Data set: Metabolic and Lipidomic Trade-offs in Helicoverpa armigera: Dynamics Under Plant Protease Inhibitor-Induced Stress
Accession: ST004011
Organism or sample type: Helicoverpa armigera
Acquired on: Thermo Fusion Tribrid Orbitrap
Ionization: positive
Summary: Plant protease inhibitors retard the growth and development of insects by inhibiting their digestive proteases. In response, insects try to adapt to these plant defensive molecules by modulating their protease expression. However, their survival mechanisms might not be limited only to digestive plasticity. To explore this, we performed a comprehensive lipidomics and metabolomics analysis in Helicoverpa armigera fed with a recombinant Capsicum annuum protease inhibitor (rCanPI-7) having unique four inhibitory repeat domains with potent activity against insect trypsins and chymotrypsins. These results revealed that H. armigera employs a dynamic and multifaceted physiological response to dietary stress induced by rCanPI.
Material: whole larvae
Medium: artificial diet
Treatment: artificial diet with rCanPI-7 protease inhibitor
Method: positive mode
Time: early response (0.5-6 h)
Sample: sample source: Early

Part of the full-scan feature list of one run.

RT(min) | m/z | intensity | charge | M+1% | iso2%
7.05 | 457.285 | 8.5e4 | - | - | -
7.08 | 725.564 | 4.9e4 | - | - | -
7.11 | 651.490 | 1.3e5 | - | - | -
7.11 | 878.572 | 8.0e4 | 1 | 89 | -
7.11 | 675.490 | 4.5e4 | - | - | -
7.11 | 747.546 | 4.2e4 | - | - | -
7.14 | 406.326 | 1.0e6 | - | - | -
7.14 | 310.308 | 4.6e5 | 1 | 20 | -
7.14 | 577.479 | 3.3e5 | 1 | 38 | 7
7.14 | 574.381 | 2.6e5 | 1 | 32 | -
7.14 | 365.339 | 1.7e5 | 1 | 23 | -
7.14 | 405.331 | 1.5e5 | - | - | -
7.14 | 819.579 | 1.2e5 | - | - | -
7.14 | 906.539 | 1.2e5 | 1 | 31 | -
7.14 | 681.491 | 1.1e5 | 2 | 59 | -
7.14 | 652.494 | 1.0e5 | - | - | -
7.14 | 407.364 | 8.7e4 | - | - | -
7.14 | 673.473 | 8.6e4 | 1 | 36 | -
7.14 | 554.511 | 7.0e4 | - | - | -
7.14 | 595.490 | 5.9e4 | - | - | -
7.14 | 578.415 | 5.5e4 | - | - | -
7.14 | 589.442 | 5.5e4 | - | - | -
7.14 | 491.426 | 5.5e4 | - | - | -
7.14 | 397.365 | 5.4e4 | - | - | -
7.14 | 328.832 | 5.3e4 | - | - | -
7.14 | 605.435 | 5.1e4 | - | - | -
7.14 | 883.528 | 4.8e4 | - | - | -
7.14 | 653.506 | 4.7e4 | - | - | -
7.14 | 768.513 | 4.4e4 | - | - | -
7.14 | 465.367 | 4.3e4 | - | - | -
7.17 | 455.290 | 9.9e5 | 1 | 30 | -
7.17 | 629.435 | 5.0e5 | 1 | 40 | -
7.17 | 617.472 | 3.1e5 | 1 | 47 | 15
7.17 | 507.302 | 2.9e5 | 1 | 26 | -
7.17 | 271.240 | 2.4e5 | - | - | -
7.17 | 257.225 | 2.1e5 | - | - | -
7.17 | 299.271 | 2.1e5 | 1 | 26 | -
7.17 | 283.240 | 1.7e5 | - | - | -
7.17 | 651.417 | 1.7e5 | 1 | 34 | -
7.17 | 461.371 | 1.6e5 | 1 | 37 | -
